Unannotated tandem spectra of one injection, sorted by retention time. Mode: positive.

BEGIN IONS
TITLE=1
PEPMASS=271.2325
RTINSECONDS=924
159.117 100
109.099 55
147.118 54
145.101 53
121.101 52
105.070 52
95.086 51
119.084 51
107.084 50
81.070 39
END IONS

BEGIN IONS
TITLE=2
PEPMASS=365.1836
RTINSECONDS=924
219.065 100
237.075 22
220.068 15
69.069 13
238.082 4
205.084 3
221.067 3
187.075 3
329.178 2
END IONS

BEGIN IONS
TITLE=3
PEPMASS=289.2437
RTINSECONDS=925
119.085 100
109.101 73
161.131 72
95.085 70
105.069 68
107.085 65
159.117 56
147.116 52
121.101 51
133.104 51
END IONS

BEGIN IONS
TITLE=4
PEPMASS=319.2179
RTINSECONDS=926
189.091 100
145.101 58
117.070 15
175.073 15
190.094 12
146.103 10
203.106 9
131.084 9
161.059 7
173.095 6
END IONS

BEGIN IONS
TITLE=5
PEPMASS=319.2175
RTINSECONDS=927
189.091 100
145.101 66
175.074 18
203.105 16
190.096 14
117.069 12
173.096 10
131.086 8
161.060 7
146.105 7
END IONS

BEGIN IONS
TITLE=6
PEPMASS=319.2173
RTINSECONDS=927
189.091 100
145.101 59
175.074 14
190.094 14
117.070 12
203.110 10
131.084 9
171.078 7
161.059 7
173.096 7
END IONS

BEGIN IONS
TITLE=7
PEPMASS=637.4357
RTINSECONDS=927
301.215 100
189.091 53
319.224 40
302.220 15
317.209 11
320.229 10
190.092 8
203.105 4
318.218 3
175.076 3
END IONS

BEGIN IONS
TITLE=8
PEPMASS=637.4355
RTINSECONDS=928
301.215 100
189.091 52
319.223 36
302.219 22
317.210 8
320.229 7
190.092 6
203.107 6
318.215 3
175.074 3
END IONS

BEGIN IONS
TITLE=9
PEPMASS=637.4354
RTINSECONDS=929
301.216 100
189.091 53
319.229 39
302.222 18
317.213 8
320.235 8
190.094 5
175.076 5
318.217 4
145.098 3
END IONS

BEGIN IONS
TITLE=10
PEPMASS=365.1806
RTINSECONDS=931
219.064 100
237.074 21
220.066 14
69.069 13
238.080 4
221.065 2
329.166 2
111.118 2
END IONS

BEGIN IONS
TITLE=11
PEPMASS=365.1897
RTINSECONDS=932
219.064 100
237.076 25
220.067 14
69.069 12
238.078 3
179.031 2
330.186 2
END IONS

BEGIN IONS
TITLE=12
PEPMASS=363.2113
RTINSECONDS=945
219.064 100
205.086 37
237.075 26
299.200 11
69.068 11
191.069 10
243.175 10
161.097 7
187.079 7
201.123 7
END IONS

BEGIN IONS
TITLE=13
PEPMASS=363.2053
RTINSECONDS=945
219.064 100
205.086 37
237.075 33
187.076 15
69.069 10
257.196 9
161.094 8
299.198 8
189.088 8
220.072 8
END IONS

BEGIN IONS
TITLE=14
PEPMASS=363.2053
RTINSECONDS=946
219.064 100
205.086 45
237.078 22
229.157 21
175.116 10
161.095 9
69.068 9
215.148 9
243.171 8
189.090 8
END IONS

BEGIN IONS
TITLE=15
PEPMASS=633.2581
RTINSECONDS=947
437.086 100
615.283 52
477.110 47
157.097 46
171.125 44
END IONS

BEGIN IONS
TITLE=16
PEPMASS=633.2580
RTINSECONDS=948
437.085 100
438.104 53
616.243 34
333.306 28
END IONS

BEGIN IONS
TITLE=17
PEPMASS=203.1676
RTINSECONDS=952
105.069 100
119.084 50
147.116 46
91.055 33
81.069 30
67.053 26
93.069 24
95.086 24
79.053 24
109.099 23
END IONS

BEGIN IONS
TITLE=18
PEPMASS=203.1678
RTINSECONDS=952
105.069 100
119.085 74
147.117 67
91.054 50
133.100 36
81.067 32
109.099 26
79.055 25
95.085 23
67.055 18
END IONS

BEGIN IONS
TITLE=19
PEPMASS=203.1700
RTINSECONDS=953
105.071 100
147.114 60
119.086 54
91.055 37
133.102 35
109.099 26
95.085 26
93.069 26
107.085 24
81.070 24
END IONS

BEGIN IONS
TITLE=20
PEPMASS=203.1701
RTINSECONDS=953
105.069 100
147.117 54
119.085 51
91.054 42
133.100 33
95.085 25
81.069 25
79.055 21
107.087 18
93.071 17
END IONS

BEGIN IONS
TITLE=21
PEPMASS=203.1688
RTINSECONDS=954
105.069 100
147.117 55
91.054 51
119.085 50
133.101 34
93.070 27
95.085 26
81.070 26
79.053 23
109.100 21
END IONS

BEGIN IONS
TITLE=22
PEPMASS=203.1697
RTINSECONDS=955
105.069 100
147.116 60
119.085 52
133.100 41
91.054 40
95.085 28
81.069 26
93.070 20
109.100 19
79.054 18
END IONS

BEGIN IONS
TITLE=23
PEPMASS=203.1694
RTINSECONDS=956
105.070 100
147.116 57
119.085 50
91.054 38
133.101 36
95.085 25
81.069 25
93.070 18
107.085 18
67.053 18
END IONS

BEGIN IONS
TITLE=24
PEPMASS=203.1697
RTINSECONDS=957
105.070 100
147.116 49
119.085 47
133.101 40
91.054 40
95.085 23
93.069 20
81.069 19
109.101 17
67.054 15
END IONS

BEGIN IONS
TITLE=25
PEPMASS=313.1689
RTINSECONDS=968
259.131 100
241.121 55
215.142 22
159.080 7
173.096 7
260.131 6
203.068 6
217.084 4
245.120 4
171.079 3
END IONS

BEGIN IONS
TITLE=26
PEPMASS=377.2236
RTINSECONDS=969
205.085 100
299.196 25
191.069 18
243.172 16
257.191 14
229.164 13
215.143 13
219.104 12
206.090 12
189.096 9
END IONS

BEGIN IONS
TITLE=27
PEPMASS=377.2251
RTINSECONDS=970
205.086 100
299.200 26
243.176 19
191.070 17
215.137 15
229.160 15
161.094 14
257.189 13
189.090 11
201.127 11
END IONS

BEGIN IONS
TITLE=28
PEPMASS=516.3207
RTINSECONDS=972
481.297 100
482.293 30
235.131 20
483.281 12
236.141 9
481.416 6
367.253 5
500.402 5
END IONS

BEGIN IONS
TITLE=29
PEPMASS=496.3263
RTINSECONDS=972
184.073 100
104.108 54
481.291 19
235.131 9
258.102 7
86.094 7
478.339 6
445.381 6
227.100 5
185.070 5
END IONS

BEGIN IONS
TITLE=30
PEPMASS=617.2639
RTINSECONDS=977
488.176 100
489.133 100
599.239 92
233.148 83
489.182 79
615.285 71
489.239 70
348.179 64
583.227 64
END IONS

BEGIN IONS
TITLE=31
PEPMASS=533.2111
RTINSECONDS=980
313.066 100
533.216 24
314.076 19
333.279 5
515.393 5
232.284 5
END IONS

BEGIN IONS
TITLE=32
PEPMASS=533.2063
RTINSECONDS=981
313.071 100
314.070 20
533.213 20
127.864 4
END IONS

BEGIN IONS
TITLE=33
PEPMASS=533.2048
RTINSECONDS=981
313.069 100
314.073 17
215.143 4
271.176 4
201.134 4
END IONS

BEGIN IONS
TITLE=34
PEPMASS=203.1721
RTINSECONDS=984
95.085 100
109.101 59
81.069 54
93.070 39
67.054 35
107.085 23
79.053 20
123.116 18
135.117 17
69.068 12
END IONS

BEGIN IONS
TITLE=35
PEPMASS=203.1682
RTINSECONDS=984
95.085 100
81.069 53
109.101 52
93.069 45
67.054 44
107.084 28
105.070 26
123.115 20
79.053 19
121.100 14
END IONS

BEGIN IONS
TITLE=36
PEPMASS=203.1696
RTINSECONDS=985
95.085 100
109.101 49
81.068 48
93.069 45
67.053 37
105.069 28
91.053 22
107.086 22
119.085 18
79.053 16
END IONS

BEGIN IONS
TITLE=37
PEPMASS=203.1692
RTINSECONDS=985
95.085 100
109.101 47
81.069 42
93.070 39
105.068 29
107.085 28
67.055 26
119.084 24
79.053 20
123.115 20
END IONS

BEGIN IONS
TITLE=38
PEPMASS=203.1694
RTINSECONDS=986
95.085 100
93.069 64
109.101 61
105.070 52
67.054 52
81.069 51
119.085 37
107.085 35
79.053 34
91.054 29
END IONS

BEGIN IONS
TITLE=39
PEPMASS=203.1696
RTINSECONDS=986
95.085 100
109.100 59
105.070 59
81.069 51
93.069 51
67.054 44
119.085 44
79.053 32
91.053 28
107.085 27
END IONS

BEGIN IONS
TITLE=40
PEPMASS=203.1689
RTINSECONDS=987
95.085 100
105.069 75
81.069 64
109.100 60
67.053 58
93.069 55
119.085 40
107.085 37
79.053 31
121.099 30
END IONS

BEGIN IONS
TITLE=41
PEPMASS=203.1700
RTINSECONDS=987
95.085 100
105.070 72
93.070 70
81.070 70
109.101 57
119.085 55
133.101 50
67.053 49
91.054 40
147.117 37
END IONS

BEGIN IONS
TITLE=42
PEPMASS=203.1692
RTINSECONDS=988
105.069 100
95.085 98
93.070 74
119.086 72
81.070 69
109.102 68
67.053 56
91.053 55
107.084 54
147.117 52
END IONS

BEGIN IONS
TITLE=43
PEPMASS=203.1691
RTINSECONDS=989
95.085 100
105.070 77
93.069 67
109.101 66
81.070 62
119.085 54
67.054 53
147.116 51
91.053 48
133.101 44
END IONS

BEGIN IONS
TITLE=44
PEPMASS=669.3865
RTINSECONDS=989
521.249 100
633.373 34
522.253 34
634.375 18
523.263 16
503.246 14
651.386 13
651.453 11
481.216 11
652.388 9
END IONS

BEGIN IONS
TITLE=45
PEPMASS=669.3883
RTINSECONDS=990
521.251 100
633.380 49
522.253 38
481.217 23
503.249 21
634.383 20
651.379 17
523.264 15
615.371 14
521.386 11
END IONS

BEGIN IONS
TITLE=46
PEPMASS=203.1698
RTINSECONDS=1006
147.117 100
105.069 92
81.069 76
133.099 72
93.069 71
119.085 71
145.100 58
95.085 48
91.054 43
109.101 43
END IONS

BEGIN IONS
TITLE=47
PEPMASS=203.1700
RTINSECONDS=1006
105.070 100
147.115 70
119.085 63
81.069 49
93.069 49
145.101 48
91.055 46
95.086 41
133.102 41
79.054 37
END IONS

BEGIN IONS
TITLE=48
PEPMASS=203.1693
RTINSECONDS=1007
105.070 100
119.087 64
147.117 58
133.100 55
95.085 45
145.100 40
81.070 35
91.054 35
93.069 32
160.126 31
END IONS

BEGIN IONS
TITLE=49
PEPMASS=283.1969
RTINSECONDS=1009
241.154 100
227.142 78
199.112 54
240.149 48
185.093 34
171.080 33
242.169 22
95.087 21
145.060 20
214.129 19
END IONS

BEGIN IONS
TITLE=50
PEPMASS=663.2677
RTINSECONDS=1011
663.276 100
645.264 27
646.274 11
645.380 9
313.175 8
315.213 7
627.262 6
333.213 5
629.397 5
515.122 5
END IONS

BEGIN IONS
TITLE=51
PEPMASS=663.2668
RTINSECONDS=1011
645.268 100
646.267 45
515.131 25
627.242 17
299.190 11
647.293 10
205.084 9
331.242 9
628.281 9
383.090 8
END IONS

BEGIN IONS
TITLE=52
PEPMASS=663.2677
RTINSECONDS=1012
645.268 100
646.276 39
515.138 25
313.184 15
647.286 12
315.194 12
627.242 12
205.096 10
317.203 10
516.131 9
END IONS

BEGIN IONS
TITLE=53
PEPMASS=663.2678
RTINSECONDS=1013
663.275 100
645.269 27
646.274 10
515.135 5
627.254 3
313.180 3
645.487 3
135.041 2
333.216 2
205.090 2
END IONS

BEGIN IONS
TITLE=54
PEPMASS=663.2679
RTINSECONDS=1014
663.277 100
645.265 28
646.276 11
627.268 4
515.130 4
647.282 2
313.183 2
627.361 2
516.131 1
205.089 1
END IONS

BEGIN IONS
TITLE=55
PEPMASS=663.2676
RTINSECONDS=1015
663.275 100
645.263 27
646.265 9
627.270 3
647.262 3
515.140 3
205.086 2
628.250 2
313.178 1
501.126 1
END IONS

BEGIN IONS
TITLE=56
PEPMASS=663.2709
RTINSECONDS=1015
663.277 100
645.269 25
646.262 12
515.131 5
627.251 4
315.193 3
647.279 3
647.398 3
299.170 2
515.951 2
END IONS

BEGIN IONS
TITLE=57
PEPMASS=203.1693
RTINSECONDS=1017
105.070 100
121.101 87
93.071 71
119.085 67
81.069 60
95.085 55
107.085 47
91.054 44
147.117 43
123.116 33
END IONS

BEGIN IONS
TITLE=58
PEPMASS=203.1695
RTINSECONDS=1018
105.069 100
119.085 88
121.101 70
81.069 62
93.070 61
107.085 47
95.085 46
147.116 41
133.101 37
79.053 32
END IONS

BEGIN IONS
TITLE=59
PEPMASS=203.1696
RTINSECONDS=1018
105.070 100
119.085 67
121.102 58
147.117 48
93.069 45
81.069 43
95.085 42
133.101 40
107.086 32
91.054 29
END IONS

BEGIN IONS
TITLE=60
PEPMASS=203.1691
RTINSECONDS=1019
105.069 100
119.085 71
121.102 57
147.115 49
93.069 48
81.069 41
133.100 40
95.086 38
91.053 29
107.085 29
END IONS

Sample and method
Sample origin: Eremophila subfloccosa
MS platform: micrOTOF-Q II
Preparation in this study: Leaf material extracted (weight normalised), 50% acetonitrile extract, LC-MS/MS on micrOTOF-Q II, used for feature-based molecular networking.
Phylogenetic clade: h14
Setting: widespread
Material: leaf extract
Project: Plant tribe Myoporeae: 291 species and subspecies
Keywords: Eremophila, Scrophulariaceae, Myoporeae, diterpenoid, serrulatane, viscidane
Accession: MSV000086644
